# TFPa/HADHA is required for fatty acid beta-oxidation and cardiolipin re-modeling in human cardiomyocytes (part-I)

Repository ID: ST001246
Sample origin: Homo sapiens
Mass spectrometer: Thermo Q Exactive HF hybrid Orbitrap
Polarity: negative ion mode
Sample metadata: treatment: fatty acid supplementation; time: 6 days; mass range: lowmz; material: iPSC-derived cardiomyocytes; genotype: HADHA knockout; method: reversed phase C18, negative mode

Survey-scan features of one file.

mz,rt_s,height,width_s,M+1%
416.284,639,1.2e5,3,-
114.935,640,2.9e5,19,-
330.964,640,2.1e5,11,-
305.161,640,1.3e5,6,-
143.070,640,1.2e5,7,-
262.976,640,6.5e5,9,-
313.192,640,1.3e5,3,-
232.045,640,1.2e5,7,-
375.203,640,1.2e5,3,-
141.052,641,5.3e5,8,-
294.179,641,1.8e5,12,-
256.083,641,1.8e5,7,-
407.283,641,1.5e5,4,-
157.011,641,1.4e5,10,-
395.192,641,1.2e5,7,-
214.080,641,6.2e5,163,-
212.925,641,1.9e5,4,-
211.228,641,1.9e5,5,-
255.073,642,2.6e5,5,-
245.068,642,2.5e5,11,-
903.768,642,1.8e5,4,79
180.972,642,1.6e5,7,-
917.783,642,1.3e5,2,-
405.268,642,1.3e5,3,-
245.103,642,1.2e5,2,-
323.220,642,3.2e5,6,-
358.995,642,2.8e5,15,-
174.954,642,2.4e5,10,-
893.738,642,2.4e5,6,77
248.960,642,2.3e5,6,-
365.267,642,2.0e5,6,-
333.155,642,2.0e5,5,-
351.252,642,1.9e5,7,-
198.059,642,1.8e5,5,-
437.239,642,1.7e5,7,-
140.985,642,1.7e5,7,-
185.046,642,1.7e5,7,-
317.161,642,1.6e5,5,-
929.784,642,1.6e5,3,67
166.983,642,1.5e5,5,-
391.147,642,1.4e5,2,-
240.106,642,1.3e5,2,-
435.224,642,1.3e5,2,-
419.229,642,1.2e5,4,-
337.236,643,3.0e5,5,-
172.957,643,2.1e5,8,-
259.119,643,1.7e5,11,-
273.979,643,1.6e5,5,-
186.039,643,1.6e5,6,-
349.236,643,1.5e5,2,-
145.050,643,1.4e5,6,-
246.061,643,1.4e5,8,-
209.067,643,1.3e5,7,-
129.055,643,1.3e5,9,-
172.993,644,1.3e5,3,-
212.097,644,1.3e5,11,-
114.935,644,2.3e5,5,-
231.053,644,1.8e5,4,-
919.754,645,3.1e5,5,56
379.197,645,1.9e5,8,-
341.128,645,1.8e5,7,-
391.198,645,1.7e5,9,-
453.234,645,1.7e5,8,-
407.192,645,1.6e5,2,-
321.155,645,1.6e5,4,-
241.108,645,1.6e5,9,-
347.171,645,1.3e5,4,-
361.187,645,1.3e5,2,-
299.150,645,1.2e5,2,-
140.979,645,1.2e5,3,-
142.995,645,1.2e5,8,-
141.052,645,5.4e5,14,-
256.959,645,1.6e5,9,-
137.035,645,1.2e5,4,-
212.021,646,6.6e5,2,-
215.900,646,1.5e5,7,-
208.350,646,1.5e5,11,-
113.060,646,2.1e5,11,-
291.044,646,2.0e5,13,-
159.985,646,1.7e5,6,-
212.130,646,7.8e5,9,-
117.008,646,1.2e5,4,-
119.946,647,7.5e5,6,-
121.943,647,2.9e5,13,-
144.027,647,2.3e5,9,-
157.970,647,2.4e5,8,-
118.003,647,1.6e5,3,-
266.963,647,1.4e5,9,-
140.985,648,1.6e5,7,-
114.935,649,2.0e5,2,-
212.133,649,7.1e5,6,-
211.227,649,2.5e5,5,-
212.086,650,9.5e5,71,-
139.006,650,6.5e5,26,-
891.680,650,4.6e5,11,58
359.154,650,3.7e5,44,-
831.659,650,1.7e5,3,-
339.327,650,1.3e5,7,-
212.100,650,1.3e5,9,-
315.145,650,1.3e5,6,-
